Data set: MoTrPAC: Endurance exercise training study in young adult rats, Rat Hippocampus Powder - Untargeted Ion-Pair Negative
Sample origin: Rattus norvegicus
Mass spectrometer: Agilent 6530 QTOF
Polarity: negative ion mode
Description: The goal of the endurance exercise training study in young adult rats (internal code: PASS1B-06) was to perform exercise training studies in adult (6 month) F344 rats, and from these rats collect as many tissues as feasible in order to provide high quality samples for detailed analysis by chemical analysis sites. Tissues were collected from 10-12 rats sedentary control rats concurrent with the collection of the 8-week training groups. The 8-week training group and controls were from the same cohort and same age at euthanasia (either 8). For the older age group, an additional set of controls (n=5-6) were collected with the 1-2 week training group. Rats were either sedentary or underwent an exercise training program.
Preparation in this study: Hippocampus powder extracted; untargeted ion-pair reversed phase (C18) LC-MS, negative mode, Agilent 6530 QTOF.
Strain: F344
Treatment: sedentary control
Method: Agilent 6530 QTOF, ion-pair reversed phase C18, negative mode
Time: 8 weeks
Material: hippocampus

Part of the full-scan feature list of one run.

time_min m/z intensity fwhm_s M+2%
8.49 576.075 1.1e3 8 -
8.49 884.285 8.8e2 14 -
8.51 888.634 2.8e3 10 -
8.51 1059.657 2.7e3 7 -
8.51 1063.666 2.0e3 11 -
8.51 1097.104 2.0e3 11 -
8.51 1071.151 1.7e3 9 -
8.51 63.535 1.6e3 7 -
8.51 67.033 1.4e3 9 -
8.51 103.610 1.3e3 6 -
8.51 52.927 1.3e3 8 -
8.51 1040.037 1.1e3 5 -
8.51 51.228 1.1e3 6 -
8.51 54.576 1.0e3 8 -
8.51 51.375 1.0e3 9 -
8.51 64.693 9.9e2 6 -
8.51 809.060 9.2e2 11 -
8.51 1017.160 8.9e2 6 -
8.52 59.880 3.4e3 7 -
8.52 429.062 3.2e3 15 -
8.52 61.776 2.9e3 7 -
8.52 59.802 2.9e3 7 -
8.52 60.038 2.8e3 7 -
8.52 797.104 2.1e3 14 -
8.52 102.174 2.0e3 7 -
8.52 749.038 1.6e3 11 -
8.52 128.928 1.6e3 8 -
8.52 102.304 1.5e3 5 -
8.52 1054.201 1.5e3 5 -
8.52 61.856 1.5e3 7 -
8.52 64.583 1.5e3 7 -
8.52 83.124 1.4e3 6 -
8.52 103.676 1.4e3 5 -
8.52 91.982 1.3e3 4 -
8.52 93.768 1.2e3 8 -
8.52 100.871 1.2e3 5 -
8.52 820.997 1.2e3 10 -
8.52 108.633 1.1e3 5 -
8.52 60.907 1.1e3 7 -
8.52 61.326 9.5e2 4 -
